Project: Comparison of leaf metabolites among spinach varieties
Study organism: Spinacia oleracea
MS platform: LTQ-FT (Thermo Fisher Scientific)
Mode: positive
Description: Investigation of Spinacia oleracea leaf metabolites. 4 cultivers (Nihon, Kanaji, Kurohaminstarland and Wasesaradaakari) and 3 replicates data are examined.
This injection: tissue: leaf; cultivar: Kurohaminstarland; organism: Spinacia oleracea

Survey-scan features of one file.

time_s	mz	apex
2920	717.528	1.6e4
2920	394.318	8.6e3
2920	787.561	6.5e3
2923	376.042	3.3e4
2923	376.030	1.9e4
2924	1066.239	2.8e4
2924	391.288	1.2e4
2924	539.618	9.0e3
2924	1133.741	7.6e3
2924	378.046	7.1e3
2924	610.267	5.5e3
2926	378.026	1.1e4
2926	394.331	1.1e4
2928	249.206	7.8e3
2928	1102.732	4.7e3
2929	1392.860	2.7e4
2929	1390.843	7.9e3
2929	784.481	6.7e3
2929	806.568	6.0e3
2932	266.233	1.7e4
2932	469.354	1.2e4
2932	738.535	8.0e3
2932	361.092	5.5e3
2934	540.947	3.7e4
2934	249.181	1.8e4
2934	739.526	7.0e3
2934	865.588	6.5e3
2936	394.320	7.9e3
2937	602.429	8.6e3
2937	1118.657	4.9e3
2939	236.184	3.6e4
2939	1215.786	1.4e4
2939	783.590	6.8e3
2939	540.621	4.0e3
2940	1232.792	6.7e3
2942	541.282	1.5e4
2942	810.379	9.3e3
2942	780.538	5.7e3
2944	765.551	6.1e3
2945	786.609	6.8e3
2947	235.165	2.0e4
2947	409.274	1.3e4
2947	1084.689	1.3e4
2947	189.018	6.7e3
2949	810.399	1.0e4
2950	235.177	1.2e4
2950	810.880	8.5e3
2954	810.901	1.2e4
2954	674.410	9.4e3
2954	359.076	5.4e3
2957	1123.614	5.8e3
2959	392.294	1.3e4
2959	1394.868	9.8e3
2960	188.019	8.5e3
2960	392.301	8.4e3
2960	810.433	5.3e3
2960	780.521	5.0e3
2962	599.409	3.0e4
2962	378.042	1.4e4
2962	352.244	1.3e4
2962	394.314	8.7e3
2962	411.769	7.7e3
2962	806.569	7.4e3
2964	235.165	2.2e4
2964	1202.771	5.5e3
2966	236.184	3.1e4
2966	617.420	2.6e4
2966	376.042	2.3e4
2966	553.260	1.1e4
2966	539.621	6.5e3
2967	784.523	1.3e4
2967	249.206	6.3e3
2967	1216.786	5.8e3
2969	540.612	4.8e4
2969	600.413	1.4e4
2971	392.301	5.2e3
2973	236.184	3.4e4
2973	540.621	5.3e3
2974	901.666	1.2e4
2974	266.232	1.2e4
2976	1495.709	1.3e4
2976	786.577	1.2e4
2976	810.398	1.1e4
2976	610.268	1.0e4
2976	570.325	9.2e3
2976	748.503	6.1e3
2978	784.601	4.3e4
2978	822.542	9.2e3
2978	711.497	7.1e3
2978	236.169	5.5e3
2980	615.404	4.9e4
2980	811.920	1.1e4
2980	1133.743	7.6e3
2983	633.414	1.5e4
2985	380.027	6.7e3
2987	758.557	1.0e4
2987	553.261	9.5e3
2989	336.326	1.0e4
2989	1122.645	8.4e3
2991	583.414	2.6e4
2991	189.017	7.7e3
2991	188.019	7.3e3
2993	235.165	2.3e4
2993	1120.729	1.3e4
2993	1101.723	1.1e4
2996	490.425	3.9e4
2996	757.528	4.6e3
2998	1098.701	9.5e3
3000	223.453	6.6e3
3000	810.902	6.1e3
3002	411.769	5.2e3
3002	235.183	5.0e3
3004	1219.780	1.5e4
3004	491.429	1.1e4
3004	249.206	6.5e3
3004	1232.789	5.8e3
3006	236.184	3.8e4
3006	1099.703	8.0e3
3007	249.181	1.6e4
3007	391.284	1.5e4
3007	864.582	7.5e3
3009	732.562	1.4e4
3011	796.595	1.9e4
3011	617.420	1.6e4
3011	602.428	1.1e4
3011	188.019	7.7e3
3011	236.180	5.1e3
3013	619.436	4.4e4
3013	601.425	1.6e4
3013	617.514	1.2e4
3015	553.595	8.0e3
3015	1118.656	5.8e3
3017	382.029	1.2e4
3017	392.299	9.5e3
3017	759.571	9.1e3
3017	733.565	6.8e3
3017	1124.719	6.5e3
3017	188.017	5.3e3
3017	783.539	4.4e3
3019	352.244	1.9e4
3019	970.610	1.0e4
3019	782.554	9.5e3
3020	786.577	5.9e3
3022	930.615	9.7e3
3022	1122.646	7.4e3
3022	610.304	5.0e3
3024	1106.670	8.5e3
3026	1218.775	1.9e4
3026	727.363	1.6e4
3026	553.261	8.5e3
3026	304.636	4.5e3
3028	235.165	2.5e4
3028	378.041	2.5e4
3028	609.264	2.2e4
3028	728.522	9.7e3
3028	1097.875	9.4e3
3028	188.019	8.2e3
3030	1141.659	1.9e4
3030	726.479	1.5e4
3030	1232.792	8.7e3
3030	570.458	6.3e3
3032	795.582	1.5e4
3032	733.060	5.8e3
3032	117.590	4.4e3
3033	810.435	5.8e3
3035	756.570	4.9e3
3037	758.559	1.5e4
3037	615.498	1.3e4
3037	392.293	1.0e4
3037	686.476	7.5e3
3037	757.529	5.9e3
3037	756.583	5.0e3
3039	794.579	3.2e4
3039	376.031	2.5e4
3039	1121.641	1.2e4
3039	777.552	7.9e3
3039	1253.532	7.9e3
3041	726.360	5.0e4
3041	1101.721	1.2e4
3041	541.281	1.2e4
3041	304.641	9.3e3
3041	1139.588	8.3e3
3041	469.323	7.2e3
3041	702.506	5.6e3
3043	608.268	1.0e4
3043	658.509	6.7e3
3043	738.479	5.5e3
3045	815.507	1.0e4
3045	1106.673	1.0e4
3045	380.041	4.7e3
3046	376.024	5.5e3
3046	610.305	4.6e3
3048	644.591	1.8e4
3048	392.302	5.5e3
3048	377.032	5.4e3
3050	188.020	8.5e3
3050	747.505	4.8e3
3052	617.420	5.1e4
3052	618.430	4.1e4
3052	601.426	3.7e4
